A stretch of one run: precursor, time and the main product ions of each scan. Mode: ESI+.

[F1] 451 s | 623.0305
130.9872 | 146
208.9287 | 142
247.9334 | 142
268.9263 | 144
289.9343 | 226
319.2266 | 484
320.2254 | 185
323.2591 | 133
413.9812 | 157
413.9912 | 152
415.9663 | 399
450.1487 | 133
475.9861 | 166
477.9833 | 181
540.0041 | 599
541.0130 | 244
541.0742 | 146
623.0339 | 1000

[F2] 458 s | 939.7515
318.9522 | 95
323.2481 | 99
341.2066 | 177
341.2140 | 101
343.2111 | 108
345.2383 | 240
346.2368 | 92
393.2715 | 120
449.9669 | 124
472.2904 | 90
633.7647 | 95
639.4883 | 1000
640.4886 | 306
641.4922 | 203
643.5073 | 94
658.4924 | 94
785.4143 | 92
936.6697 | 106

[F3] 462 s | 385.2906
77.0369 | 117
105.0721 | 117
108.0908 | 129
120.0852 | 93
153.0565 | 113
195.0676 | 140
209.1242 | 151
217.1599 | 83
227.0811 | 106
323.2592 | 151
324.3271 | 138
325.3391 | 81
326.2038 | 77
329.2410 | 108
339.2311 | 83
345.2437 | 126
383.2060 | 187
385.2910 | 1000

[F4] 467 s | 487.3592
166.9660 | 123
171.0179 | 110
173.0019 | 149
195.0974 | 117
209.9758 | 114
211.1035 | 125
215.0585 | 127
242.2773 | 106
264.0522 | 166
286.2724 | 132
324.3249 | 102
329.1109 | 164
331.1985 | 102
360.2851 | 106
372.2493 | 108
398.1909 | 114
450.2792 | 143
487.3569 | 1000

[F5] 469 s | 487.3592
123.0858 | 84
179.1450 | 98
181.0872 | 105
184.0686 | 84
185.0056 | 82
189.0453 | 98
193.0872 | 110
202.1122 | 88
212.1151 | 96
243.1324 | 88
265.2455 | 86
298.2613 | 119
310.1739 | 116
314.1426 | 82
369.1952 | 110
413.1779 | 105
485.4405 | 89
487.3598 | 1000

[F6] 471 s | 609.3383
81.0680 | 141
152.1037 | 117
178.1300 | 130
198.9931 | 141
199.1585 | 156
213.1592 | 110
258.0974 | 110
264.1556 | 119
266.9122 | 130
280.0042 | 156
299.1098 | 126
303.2773 | 132
321.2428 | 165
352.2819 | 112
384.7249 | 121
548.3393 | 119
607.3183 | 209
609.3399 | 1000

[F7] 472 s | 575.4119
96.9111 | 103
135.1212 | 134
139.0757 | 121
242.3024 | 105
251.0974 | 107
251.1856 | 111
257.1562 | 103
296.0887 | 117
309.2014 | 109
310.2159 | 111
313.2764 | 113
337.1837 | 117
343.2229 | 105
345.2434 | 117
461.2193 | 117
469.3921 | 119
573.8160 | 121
575.4099 | 1000

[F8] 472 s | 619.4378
111.0412 | 97
155.1069 | 93
247.2129 | 78
250.9053 | 86
257.9633 | 79
300.1421 | 77
321.2376 | 1000
322.2427 | 140
373.9640 | 109
376.2449 | 94
415.9709 | 132
420.1354 | 83
455.9875 | 172
475.9927 | 86
477.9885 | 206
540.0092 | 278
558.0200 | 81
619.4377 | 230

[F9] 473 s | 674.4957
96.9189 | 135
139.0710 | 105
177.1127 | 101
184.0713 | 208
184.0956 | 153
204.1010 | 109
225.0098 | 113
243.2781 | 137
321.2357 | 131
343.1524 | 119
371.2453 | 107
376.1602 | 107
376.2445 | 1000
377.2499 | 452
377.3486 | 123
578.5399 | 105
613.3519 | 296
616.5931 | 129

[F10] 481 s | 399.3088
78.9487 | 88
97.1051 | 83
114.0612 | 83
124.9988 | 80
153.1034 | 75
160.1207 | 82
184.0735 | 96
184.9924 | 80
205.0310 | 85
217.1073 | 77
264.2617 | 74
265.2718 | 83
268.1969 | 120
285.1063 | 79
312.0080 | 104
366.4064 | 74
397.2341 | 179
399.3080 | 1000

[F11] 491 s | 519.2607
136.0494 | 106
162.0759 | 91
171.0804 | 127
237.0003 | 106
239.1258 | 87
251.0507 | 122
279.2763 | 120
287.2386 | 100
308.3282 | 102
335.2520 | 93
375.1469 | 95
410.2767 | 110
419.2518 | 93
420.2252 | 112
434.3226 | 85
516.3344 | 108
517.3567 | 106
519.2614 | 1000

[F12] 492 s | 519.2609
104.9945 | 80
113.0696 | 89
123.1123 | 71
136.0610 | 89
195.1116 | 76
265.2714 | 93
273.2070 | 82
280.1006 | 71
307.1070 | 136
308.1021 | 83
332.1362 | 78
343.2260 | 80
363.1701 | 195
364.1655 | 107
367.3183 | 71
426.3802 | 71
489.1307 | 82
519.2604 | 1000

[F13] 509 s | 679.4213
177.8757 | 56
184.0742 | 61
268.1253 | 51
296.1883 | 60
323.1868 | 63
324.1848 | 48
337.1732 | 51
345.2660 | 47
413.2782 | 49
490.2344 | 50
495.2659 | 65
595.4253 | 54
607.3945 | 121
608.3954 | 84
664.4603 | 52
676.9337 | 50
677.4130 | 60
679.4205 | 1000

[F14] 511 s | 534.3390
84.0810 | 97
94.0346 | 87
154.0887 | 83
184.0779 | 87
197.0742 | 87
221.1384 | 100
222.1031 | 98
240.1336 | 100
243.1065 | 81
264.2767 | 114
282.2785 | 134
292.1344 | 85
422.2148 | 306
443.2837 | 93
478.2834 | 107
497.2450 | 87
531.3848 | 107
534.3393 | 1000

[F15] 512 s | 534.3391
101.0602 | 71
117.0505 | 66
120.0830 | 68
135.0427 | 81
184.0983 | 91
223.0951 | 83
282.2760 | 80
286.1380 | 75
307.1844 | 70
349.6714 | 73
422.2159 | 177
423.2206 | 133
424.2255 | 89
433.9955 | 69
478.2852 | 176
479.2848 | 67
531.4064 | 74
534.3398 | 1000

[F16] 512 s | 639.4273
87.0450 | 168
119.0982 | 127
149.0959 | 127
151.1125 | 129
188.1254 | 122
194.7953 | 155
204.1521 | 170
208.0963 | 144
219.1721 | 1000
220.1788 | 341
221.1827 | 153
242.8443 | 135
282.1606 | 129
313.2660 | 138
317.2296 | 155
394.2210 | 127
447.9330 | 162
496.4960 | 135

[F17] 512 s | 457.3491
125.0987 | 65
144.0780 | 95
155.0698 | 115
165.0401 | 130
168.0879 | 70
207.1310 | 90
207.1768 | 85
234.0959 | 84
255.0599 | 71
337.2065 | 76
344.9777 | 124
365.1691 | 79
377.2869 | 67
399.2946 | 79
435.3258 | 84
438.3296 | 84
451.2924 | 79
457.3486 | 1000

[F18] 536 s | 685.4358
105.0699 | 64
109.0976 | 53
167.0793 | 48
184.0739 | 299
237.2270 | 56
264.2690 | 58
277.1570 | 56
301.1385 | 47
318.1616 | 97
453.1819 | 56
489.4258 | 55
496.2643 | 63
543.4214 | 49
547.4713 | 162
609.4014 | 48
627.4461 | 61
682.6069 | 60
685.4323 | 1000

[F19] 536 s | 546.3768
123.1212 | 203
146.9894 | 181
173.0021 | 192
185.9181 | 189
225.0748 | 234
226.0757 | 345
249.0759 | 184
258.1456 | 164
276.1592 | 203
291.1330 | 175
341.3066 | 232
415.1351 | 184
432.2437 | 201
434.2513 | 582
437.2109 | 378
490.3498 | 175
543.3732 | 285
546.3737 | 1000

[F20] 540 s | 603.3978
124.0978 | 120
163.1098 | 108
193.1256 | 116
216.1178 | 121
223.1437 | 244
233.1233 | 112
246.1417 | 110
371.2103 | 116
387.2590 | 137
409.2620 | 108
410.2781 | 116
432.2324 | 137
489.2313 | 112
493.2803 | 120
522.3995 | 110
543.3710 | 153
544.3800 | 128
603.3947 | 1000

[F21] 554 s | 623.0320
127.0383 | 251
208.1966 | 267
264.2705 | 777
282.2720 | 345
302.8136 | 243
340.1714 | 259
340.1999 | 357
354.1836 | 247
435.2303 | 263
445.0304 | 302
521.3875 | 333
523.4566 | 259
540.9848 | 243
604.5493 | 298
607.4658 | 275
621.3637 | 243
621.4377 | 310
623.0327 | 1000

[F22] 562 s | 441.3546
119.0874 | 126
121.0653 | 104
135.0867 | 104
139.1101 | 108
145.1035 | 88
163.1457 | 128
165.0580 | 128
172.9893 | 88
178.0957 | 90
185.0733 | 104
193.1232 | 88
215.1024 | 118
243.1697 | 116
248.1735 | 114
338.7260 | 124
356.3081 | 122
439.3347 | 106
441.3530 | 1000

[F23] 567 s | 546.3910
87.0448 | 268
123.1121 | 293
139.0756 | 322
157.1216 | 228
160.0474 | 268
162.1389 | 243
165.0552 | 373
167.0683 | 670
183.0676 | 504
185.0808 | 1000
186.0815 | 540
191.1060 | 246
258.1480 | 243
379.1961 | 228
432.2353 | 457
434.2525 | 478
446.1461 | 236
544.3660 | 388

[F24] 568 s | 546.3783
119.0829 | 114
135.0842 | 111
140.0778 | 168
167.0719 | 105
177.0227 | 100
183.0646 | 239
185.0777 | 192
205.0440 | 109
209.0777 | 137
227.0885 | 155
265.1374 | 131
434.2518 | 273
437.2145 | 131
439.2536 | 120
489.3215 | 118
544.3543 | 199
544.4253 | 189
546.3764 | 1000

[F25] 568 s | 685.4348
123.1122 | 102
126.0587 | 119
127.1480 | 105
137.0970 | 88
184.1089 | 89
195.1365 | 95
198.0770 | 138
206.0964 | 96
220.1312 | 124
237.2205 | 98
240.8840 | 109
244.2928 | 93
255.1199 | 110
283.1930 | 98
393.2281 | 100
513.1409 | 89
547.4781 | 140
685.4350 | 1000

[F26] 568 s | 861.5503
197.0666 | 149
254.8279 | 135
259.1622 | 215
415.1747 | 1000
471.2371 | 468
472.2463 | 255
527.2972 | 614
528.3040 | 267
529.3071 | 139
563.2225 | 189
564.2299 | 149
581.2401 | 522
583.3842 | 169
619.2888 | 179
620.3164 | 219
637.3052 | 221
677.6308 | 135
731.4185 | 273

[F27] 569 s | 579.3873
87.0412 | 118
205.1616 | 127
212.0925 | 146
264.2674 | 127
282.2740 | 142
301.1416 | 118
324.3321 | 123
327.3318 | 137
353.1256 | 165
356.2366 | 129
365.2829 | 116
399.2428 | 116
467.2594 | 114
476.2170 | 125
539.3162 | 235
577.3716 | 497
577.5057 | 140
579.3854 | 1000

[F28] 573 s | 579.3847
95.0842 | 91
111.1187 | 104
177.1551 | 93
238.1058 | 100
250.2508 | 79
282.2834 | 133
307.2958 | 82
310.3140 | 76
327.3355 | 76
348.1750 | 89
419.6711 | 76
468.2515 | 87
475.1246 | 90
537.3106 | 1000
538.3106 | 678
539.3146 | 137
577.3696 | 326
579.3867 | 344

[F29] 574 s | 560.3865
177.0872 | 479
179.0724 | 190
193.1204 | 227
195.0701 | 183
197.0779 | 203
207.1368 | 223
208.1767 | 185
236.1343 | 269
334.1284 | 194
347.1392 | 210
403.2015 | 1000
413.2982 | 192
448.2623 | 214
451.2183 | 210
459.2599 | 596
515.3201 | 287
516.3208 | 185
560.3893 | 601

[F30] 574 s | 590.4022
175.1501 | 145
177.0864 | 203
193.1208 | 216
194.1217 | 232
200.1024 | 120
279.1768 | 143
307.3135 | 149
309.3187 | 156
310.3124 | 344
329.0174 | 114
359.2071 | 160
379.2162 | 137
424.3266 | 116
478.2738 | 375
519.1978 | 122
526.4201 | 116
588.4028 | 170
590.4010 | 1000

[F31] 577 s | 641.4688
101.0730 | 110
207.1369 | 312
234.1500 | 235
241.1066 | 126
251.1292 | 104
260.1212 | 139
262.1440 | 171
263.1466 | 153
278.1373 | 232
280.1526 | 1000
283.2604 | 126
298.1615 | 181
320.1507 | 115
472.2637 | 121
477.3170 | 378
478.3253 | 176
532.2947 | 117
639.4341 | 208

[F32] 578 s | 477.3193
138.0112 | 94
153.0543 | 312
155.0601 | 102
173.1617 | 87
181.1168 | 112
208.1280 | 104
209.7831 | 92
234.9485 | 104
235.0521 | 106
253.1620 | 139
253.1936 | 89
306.1160 | 95
327.0949 | 95
365.1945 | 338
365.2415 | 107
366.2044 | 136
439.3149 | 141
477.3200 | 1000

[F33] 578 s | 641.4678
189.1286 | 198
223.0969 | 203
232.1361 | 222
234.1492 | 427
251.1382 | 233
262.1456 | 274
278.1396 | 565
279.1406 | 174
280.1530 | 1000
281.1426 | 338
298.1656 | 300
299.1651 | 213
302.2089 | 185
472.2682 | 235
477.3214 | 525
478.3201 | 288
584.3968 | 242
639.4370 | 202

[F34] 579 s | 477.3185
95.0881 | 159
110.0714 | 145
121.0609 | 141
125.0610 | 168
133.0864 | 120
153.0543 | 315
154.0640 | 140
161.1359 | 111
243.2014 | 123
307.1218 | 145
311.2995 | 201
312.2993 | 177
360.1910 | 161
365.1946 | 398
366.1912 | 212
366.2297 | 132
438.2281 | 132
477.3178 | 1000

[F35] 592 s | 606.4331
190.1268 | 178
213.1114 | 229
217.1205 | 186
235.1317 | 402
258.1477 | 651
260.1568 | 181
276.1620 | 432
277.1600 | 201
322.1667 | 271
336.1791 | 568
337.1744 | 208
364.1829 | 216
382.1800 | 425
413.2622 | 271
494.3254 | 568
603.4073 | 211
604.4189 | 193
606.4370 | 1000

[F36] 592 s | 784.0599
117.0897 | 531
175.1335 | 293
184.0730 | 1000
184.1067 | 134
186.1249 | 288
215.1465 | 301
233.1722 | 283
255.1545 | 174
313.1966 | 196
351.8163 | 136
387.2993 | 140
391.2827 | 143
393.2991 | 172
413.2640 | 190
505.3234 | 138
663.4389 | 168
677.4461 | 134
784.0574 | 161

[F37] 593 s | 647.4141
133.1093 | 136
263.1301 | 150
264.2705 | 1000
265.2750 | 352
281.1354 | 235
282.1385 | 140
282.2784 | 270
301.1418 | 134
312.3215 | 269
338.3440 | 210
344.2101 | 148
361.2065 | 180
448.3580 | 125
509.4581 | 131
520.3299 | 180
579.4057 | 136
587.3887 | 193
647.4191 | 477

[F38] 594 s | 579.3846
97.1030 | 147
149.1299 | 82
185.1312 | 119
191.0293 | 79
191.1035 | 78
211.0905 | 97
242.2896 | 146
301.1465 | 89
321.1681 | 85
409.2988 | 82
413.2647 | 113
445.1060 | 76
517.3603 | 83
537.3046 | 133
540.2977 | 79
575.0072 | 75
577.3718 | 640
579.3887 | 1000

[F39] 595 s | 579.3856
97.1029 | 69
153.1301 | 67
193.0815 | 109
241.0723 | 58
243.2903 | 62
259.2035 | 62
282.2805 | 64
379.3357 | 73
413.2640 | 94
467.2537 | 214
496.9740 | 59
522.3136 | 65
532.3928 | 68
535.4289 | 61
536.4367 | 61
577.3654 | 157
577.4571 | 94
579.3851 | 1000

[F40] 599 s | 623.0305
74.9900 | 166
111.1186 | 198
137.1343 | 166
197.1939 | 161
238.1122 | 214
252.2704 | 202
264.2669 | 1000
265.2701 | 429
282.2832 | 195
351.9599 | 171
458.0014 | 164
475.9963 | 265
477.9885 | 412
540.0052 | 585
619.4984 | 202
620.4388 | 178
621.3864 | 178
623.0335 | 535

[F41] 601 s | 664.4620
221.2239 | 109
226.2279 | 114
252.2694 | 167
264.2699 | 354
268.2634 | 119
347.1777 | 109
523.4678 | 1000
523.5819 | 126
524.4765 | 488
551.3173 | 290
607.3859 | 391
607.4364 | 153
608.3895 | 152
660.4259 | 119
661.4648 | 414
661.6459 | 138
662.4781 | 138
664.4566 | 590

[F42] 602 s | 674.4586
142.1196 | 315
156.1372 | 1000
157.1431 | 299
200.1673 | 480
201.1751 | 204
221.2240 | 170
223.1322 | 170
233.2239 | 214
237.0721 | 245
239.0903 | 323
292.3015 | 184
338.3434 | 252
535.4693 | 798
536.4782 | 476
671.4832 | 250
672.4402 | 410
672.4739 | 299
674.4584 | 874

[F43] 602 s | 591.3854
109.0622 | 102
109.0996 | 112
193.0513 | 197
211.0614 | 226
213.0874 | 125
229.0708 | 181
264.2720 | 146
309.3255 | 184
310.3143 | 662
327.3343 | 223
367.1372 | 154
368.1342 | 167
424.3060 | 104
448.3033 | 104
479.2605 | 419
480.2618 | 111
589.4059 | 112
591.3857 | 1000

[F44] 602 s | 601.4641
87.0394 | 90
124.0869 | 112
128.9544 | 99
136.0564 | 90
141.0967 | 110
177.1102 | 102
265.2489 | 95
295.1523 | 92
308.1084 | 105
313.2871 | 115
331.9263 | 105
334.2336 | 92
360.2966 | 100
421.2592 | 159
435.2180 | 104
494.3015 | 110
598.6190 | 167
601.4633 | 1000

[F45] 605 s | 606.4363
189.1238 | 72
230.1572 | 44
235.1319 | 42
258.1478 | 48
276.1599 | 342
277.1627 | 83
304.1521 | 162
305.1592 | 42
322.1645 | 1000
323.1665 | 198
324.1730 | 59
388.2790 | 66
416.2820 | 44
434.2890 | 280
435.2953 | 80
546.4119 | 113
547.4110 | 47
606.4308 | 78

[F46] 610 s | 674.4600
93.0751 | 145
169.0452 | 164
250.1438 | 221
266.2531 | 155
292.3035 | 168
293.1750 | 172
294.1326 | 476
295.1360 | 164
312.1476 | 194
335.2221 | 284
391.2854 | 219
403.2163 | 143
421.2616 | 301
422.2556 | 249
477.3138 | 207
535.4706 | 771
536.4678 | 155
674.4626 | 1000

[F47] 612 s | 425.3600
91.0566 | 41
109.1058 | 55
135.1221 | 41
145.1011 | 45
187.1071 | 48
190.0114 | 45
191.1805 | 47
226.2221 | 42
260.0429 | 44
284.0504 | 44
387.2362 | 41
407.2937 | 70
408.2972 | 56
409.2909 | 48
422.3265 | 43
423.3253 | 1000
423.4419 | 42
425.3597 | 575

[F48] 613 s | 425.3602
86.0943 | 68
96.9209 | 60
135.1190 | 67
139.0945 | 60
141.0707 | 70
147.1194 | 64
197.0853 | 64
239.1135 | 62
275.8948 | 58
331.2928 | 65
365.2502 | 58
391.2679 | 59
393.2741 | 100
396.0322 | 63
407.2883 | 124
408.2952 | 82
423.3257 | 1000
425.3596 | 441

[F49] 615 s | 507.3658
112.0490 | 102
137.1275 | 106
148.0541 | 118
149.0621 | 104
150.1423 | 120
171.0545 | 104
202.9668 | 143
211.0561 | 114
213.0463 | 102
253.2632 | 116
254.2892 | 118
394.2296 | 141
396.2481 | 110
398.2509 | 125
488.4325 | 104
492.3944 | 133
505.3477 | 191
507.3664 | 1000

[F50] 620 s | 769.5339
87.0450 | 167
99.0856 | 174
99.1193 | 169
164.0101 | 278
184.0731 | 369
200.1278 | 179
233.1712 | 162
292.2602 | 184
317.2227 | 184
334.1709 | 212
345.2093 | 250
408.3224 | 167
421.2565 | 374
477.3119 | 237
600.4380 | 162
766.5444 | 194
767.5771 | 258
769.5246 | 1000

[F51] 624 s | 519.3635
123.0395 | 146
135.1120 | 146
191.1093 | 157
209.1181 | 144
250.1402 | 146
251.0481 | 405
256.2675 | 144
295.1158 | 282
307.1074 | 264
363.1717 | 350
364.1782 | 222
365.1755 | 144
407.2406 | 326
408.2415 | 211
408.2737 | 146
419.2303 | 155
516.3547 | 222
519.3665 | 1000

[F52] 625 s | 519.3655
133.1000 | 114
151.0830 | 106
207.1194 | 126
250.1450 | 109
251.0509 | 190
251.0865 | 101
253.0445 | 114
295.1062 | 180
307.1128 | 224
308.1175 | 162
363.1714 | 204
407.2410 | 632
463.3090 | 101
487.3208 | 101
517.3655 | 149
517.4120 | 165
517.4483 | 170
519.3666 | 1000

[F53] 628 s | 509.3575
121.1000 | 140
123.1233 | 121
133.0931 | 162
135.1189 | 170
138.1350 | 125
168.1419 | 140
177.1576 | 114
236.2449 | 131
256.2742 | 159
282.2739 | 123
305.2397 | 110
327.0656 | 138
379.3861 | 147
379.8005 | 112
397.2310 | 341
397.3067 | 116
507.3523 | 170
509.3608 | 1000

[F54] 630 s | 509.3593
80.9500 | 136
95.0881 | 145
134.1319 | 147
151.0392 | 122
231.1763 | 143
247.1224 | 126
254.2479 | 143
283.2670 | 193
325.1383 | 120
333.3222 | 147
357.2356 | 149
359.8365 | 140
381.7941 | 147
392.3737 | 147
397.2381 | 287
398.2265 | 175
467.3919 | 163
509.3617 | 1000

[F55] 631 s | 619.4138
146.1109 | 153
264.2685 | 739
282.2728 | 207
292.2939 | 160
329.9590 | 153
359.6628 | 185
413.9718 | 192
414.0378 | 158
455.9987 | 180
477.9865 | 175
478.9859 | 153
507.2993 | 263
508.2960 | 180
540.0037 | 320
558.0153 | 229
559.5173 | 401
589.6954 | 158
619.4158 | 1000

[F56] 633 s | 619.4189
264.2654 | 650
282.2794 | 444
300.1628 | 133
310.3105 | 161
331.9608 | 140
371.9887 | 172
475.9861 | 208
477.9966 | 131
507.2823 | 176
540.0038 | 165
541.1019 | 163
559.5145 | 230
575.4362 | 135
579.3652 | 137
604.5982 | 133
616.4327 | 148
616.4994 | 245
619.4166 | 1000

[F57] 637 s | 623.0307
145.1417 | 135
150.9903 | 219
168.0106 | 141
184.8921 | 148
264.2670 | 1000
266.2663 | 150
275.1985 | 178
282.2791 | 223
393.9698 | 262
415.9694 | 280
476.0061 | 178
477.9990 | 176
535.2360 | 145
540.0004 | 249
619.3549 | 215
620.4409 | 148
621.4222 | 137
623.0278 | 731

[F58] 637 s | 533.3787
151.1198 | 53
165.1652 | 58
172.8634 | 49
173.1536 | 55
217.1245 | 47
259.2470 | 55
262.2464 | 49
281.2926 | 222
282.2790 | 1000
283.2853 | 58
299.3035 | 132
300.1524 | 50
336.8151 | 56
381.7956 | 63
421.2580 | 91
460.3147 | 47
531.3992 | 130
531.4440 | 50

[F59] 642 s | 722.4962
100.0794 | 296
115.0952 | 341
117.0893 | 283
118.0916 | 318
184.0754 | 296
185.0706 | 291
229.1406 | 291
233.1747 | 287
258.1681 | 305
469.0435 | 363
663.4454 | 359
666.4931 | 318
674.8246 | 287
719.4663 | 893
719.6821 | 291
720.4746 | 525
720.5638 | 336
722.4873 | 1000

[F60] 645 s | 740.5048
119.0938 | 145
120.9667 | 186
164.0067 | 241
177.1153 | 158
184.0794 | 194
295.8663 | 145
535.2933 | 269
576.5083 | 158
591.3615 | 164
598.4878 | 151
599.4949 | 196
601.5322 | 143
603.5380 | 209
647.4183 | 354
649.4255 | 145
737.5328 | 162
738.5469 | 1000
738.6512 | 149

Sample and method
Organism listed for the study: Homo sapiens
Instrument: maXis
Preparation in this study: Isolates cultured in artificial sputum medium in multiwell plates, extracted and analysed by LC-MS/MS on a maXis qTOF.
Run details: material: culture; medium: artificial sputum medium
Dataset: CF Strains ASM Media
Keywords: Cystic Fibrosis, isolates, pathogen
